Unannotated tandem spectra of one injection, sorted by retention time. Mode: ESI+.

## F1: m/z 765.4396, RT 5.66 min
    172.1058	8
    227.2027	10
    235.1479	8
    415.2559	10
    421.2323	10
    438.2175	11
    537.2266	9
    577.3214	15
    643.4764	8
    761.4132	10
    762.4539	15
    762.9722	10
    763.4368	33
    765.4359	100

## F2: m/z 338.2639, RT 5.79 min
    113.0720	59
    116.0690	43
    130.0972	89
    171.0106	39
    181.1554	46
    184.1341	41
    186.1219	43
    225.0962	64
    267.1213	49
    275.2359	60
    280.0446	40
    322.2424	40
    327.2130	47
    336.2214	100

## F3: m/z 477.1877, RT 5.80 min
    91.0500	16
    183.1255	16
    197.1326	18
    204.0748	16
    413.1465	21
    414.1481	21
    431.1599	23
    449.1675	75
    454.1700	100
    455.1710	19
    472.1761	58
    473.1797	20
    474.1958	19
    475.3089	22

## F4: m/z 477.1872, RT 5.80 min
    240.2474	10
    247.0807	11
    409.1324	12
    409.2312	11
    411.1279	12
    415.1486	10
    429.1305	10
    449.1621	30
    450.1697	10
    454.1715	100
    455.1741	14
    472.1827	72
    473.1775	17
    475.2997	16

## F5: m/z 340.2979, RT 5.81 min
    85.0991	5
    113.0702	5
    169.1003	4
    185.0246	5
    282.2799	100
    326.3133	15

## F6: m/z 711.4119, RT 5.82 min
    113.0828	12
    227.1364	23
    273.1865	14
    291.1761	15
    325.3298	21
    335.1921	12
    393.3498	15
    693.4474	17
    707.4854	15
    707.9651	13
    709.3279	15
    709.3666	17
    709.4190	55
    711.4014	100

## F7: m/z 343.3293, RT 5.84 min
    282.2799	100
    283.2842	20
    326.3083	8
    343.3319	52

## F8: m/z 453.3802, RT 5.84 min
    111.1207	10
    113.0679	23
    119.0725	10
    143.1075	11
    187.1169	11
    215.1455	13
    240.0467	13
    273.1883	11
    313.1648	11
    437.3125	10
    451.2642	25
    451.3027	16
    451.3598	17
    453.3772	100

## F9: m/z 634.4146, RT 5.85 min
    136.0776	5
    142.0840	8
    154.0854	27
    436.3413	7
    454.3525	100
    455.3560	44
    456.3545	11
    472.3645	19
    616.3920	7
    617.4097	9
    631.3561	15
    631.4263	11
    631.8620	8
    632.4153	10

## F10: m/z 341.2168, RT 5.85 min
    88.0765	6
    282.2803	100
    283.2828	9
    323.3989	4
    326.3085	18
    339.3025	25
    341.2167	19

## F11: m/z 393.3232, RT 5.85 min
    95.0829	5
    97.0638	6
    133.1025	5
    193.1395	5
    193.9084	5
    198.1390	5
    282.3034	6
    326.0646	5
    353.1796	5
    378.0137	5
    383.2023	5
    391.2160	6
    391.2613	6
    393.3257	100

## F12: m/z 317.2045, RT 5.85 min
    97.0993	74
    111.0331	80
    139.1469	77
    149.0603	100
    160.1375	83
    175.1333	86
    194.1055	89
    199.0171	80
    221.2449	74
    252.9749	89
    255.2113	71
    277.8536	74
    303.9213	69
    315.1844	97

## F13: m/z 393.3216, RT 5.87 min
    107.0943	2
    114.0762	2
    122.9501	2
    131.0720	2
    165.0830	2
    209.1026	4
    251.1557	2
    282.2810	2
    298.0925	2
    334.7399	2
    335.1690	2
    349.2980	10
    350.3022	2
    393.3220	100

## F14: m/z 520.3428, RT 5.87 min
    133.0863	21
    184.0747	100
    395.1305	42
    411.1203	23
    413.1442	40
    431.1530	38
    449.1663	50
    450.1660	21
    454.1664	83
    455.1767	51
    472.1827	66
    517.3619	35
    518.3853	21
    520.3387	95

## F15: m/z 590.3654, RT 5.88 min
    107.0863	9
    123.1164	8
    166.0880	8
    177.1142	17
    243.1472	7
    289.1742	6
    307.2639	37
    308.2643	15
    429.2717	9
    587.0447	7
    587.3536	35
    587.8746	23
    588.3875	15
    590.3623	100

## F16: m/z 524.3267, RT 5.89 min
    89.0586	8
    133.0861	8
    177.1135	6
    221.1421	3
    232.1285	4
    245.2273	3
    263.2383	3
    307.2632	33
    308.2684	7
    504.3244	8
    521.3134	11
    521.8220	11
    522.3167	4
    524.3238	100

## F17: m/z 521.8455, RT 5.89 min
    89.0586	35
    95.0845	26
    104.1057	13
    133.0842	19
    177.1145	21
    184.0717	29
    263.2353	12
    307.2628	100
    326.2995	13
    432.1584	13
    455.1795	34
    504.3282	22
    519.3263	20
    520.3381	50

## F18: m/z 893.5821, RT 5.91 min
    89.0569	1
    307.2668	1
    308.2728	1
    325.3120	1
    595.3326	1
    779.4721	1
    780.4838	1
    854.5898	1
    889.5630	1
    889.6307	4
    890.6345	3
    891.6176	1
    891.6548	1
    893.5829	100

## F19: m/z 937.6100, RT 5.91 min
    133.0831	2
    177.1133	1
    307.2638	3
    308.2702	3
    325.3192	1
    357.2237	1
    361.1932	1
    639.3533	2
    823.5038	2
    824.5009	2
    933.6451	3
    934.6625	3
    935.6677	1
    937.6099	100

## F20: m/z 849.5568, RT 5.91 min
    282.2773	1
    307.2614	1
    308.2675	2
    325.3208	2
    551.3051	1
    637.3373	1
    735.4488	3
    845.5400	1
    845.6016	2
    846.4939	1
    846.5964	2
    847.4795	1
    847.5175	1
    849.5546	100

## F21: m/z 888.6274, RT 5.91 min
    89.0574	7
    125.0972	5
    133.0850	19
    163.1490	5
    177.1154	6
    263.2397	6
    307.2619	85
    308.2715	9
    325.3110	8
    351.2878	6
    779.4772	6
    853.5853	5
    884.4666	6
    888.6304	100

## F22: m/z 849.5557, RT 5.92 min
    89.0581	1
    221.1417	1
    307.2642	1
    308.2655	1
    325.3203	3
    551.2978	1
    735.4484	1
    736.4542	1
    845.5175	1
    845.5981	6
    846.5905	2
    847.4974	2
    847.6096	1
    849.5569	100

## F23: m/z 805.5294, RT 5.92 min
    133.0852	1
    177.1286	1
    307.2653	2
    308.2725	2
    325.3184	1
    507.2796	1
    691.4228	2
    692.4315	1
    801.5804	3
    802.5829	3
    803.4165	1
    803.4757	2
    803.5971	1
    805.5305	100

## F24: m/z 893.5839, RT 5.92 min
    307.2598	2
    308.2668	2
    325.3205	5
    399.3028	1
    595.3376	1
    719.3818	1
    776.4910	1
    779.4721	3
    855.5999	1
    889.5368	1
    889.6390	2
    890.6271	2
    891.5247	2
    893.5817	100

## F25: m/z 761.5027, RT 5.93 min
    175.1159	2
    307.2590	4
    308.2695	3
    325.3163	4
    578.8594	2
    647.3969	3
    757.5510	4
    758.4090	2
    758.4688	2
    758.5599	2
    759.4672	3
    759.5156	2
    759.5576	2
    761.5017	100

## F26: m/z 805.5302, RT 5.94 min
    89.0583	2
    165.0991	2
    293.0748	2
    325.3209	4
    326.3224	3
    433.2021	2
    638.8639	2
    707.4881	2
    801.4934	3
    801.5779	2
    802.4680	2
    802.5803	2
    803.4438	3
    805.5280	100

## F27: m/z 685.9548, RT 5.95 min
    89.0597	40
    133.0872	44
    177.1116	36
    210.1160	18
    221.1464	18
    509.3103	21
    675.4587	17
    677.4363	31
    677.9442	32
    683.3832	17
    683.4761	29
    683.9760	20
    684.4061	19
    685.9499	100

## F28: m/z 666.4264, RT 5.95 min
    89.0590	23
    99.1157	8
    133.0834	10
    177.1143	12
    188.1006	6
    199.1287	8
    221.1410	15
    276.1585	6
    307.2574	6
    655.4310	7
    663.4027	12
    663.9379	41
    664.4335	35
    666.4174	100

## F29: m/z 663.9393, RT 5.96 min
    89.0564	47
    133.0849	42
    144.0770	21
    155.1016	12
    177.1116	32
    184.0715	10
    221.1423	12
    243.1538	20
    301.2657	10
    655.9350	20
    661.3818	22
    661.4636	23
    661.9644	27
    663.9392	100

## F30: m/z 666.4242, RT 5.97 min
    89.0583	8
    133.0876	10
    177.1119	10
    199.1270	6
    221.1386	9
    232.1292	5
    243.1536	5
    407.2388	6
    655.4194	7
    663.4066	14
    663.9355	34
    664.3816	7
    664.4363	29
    666.4176	100
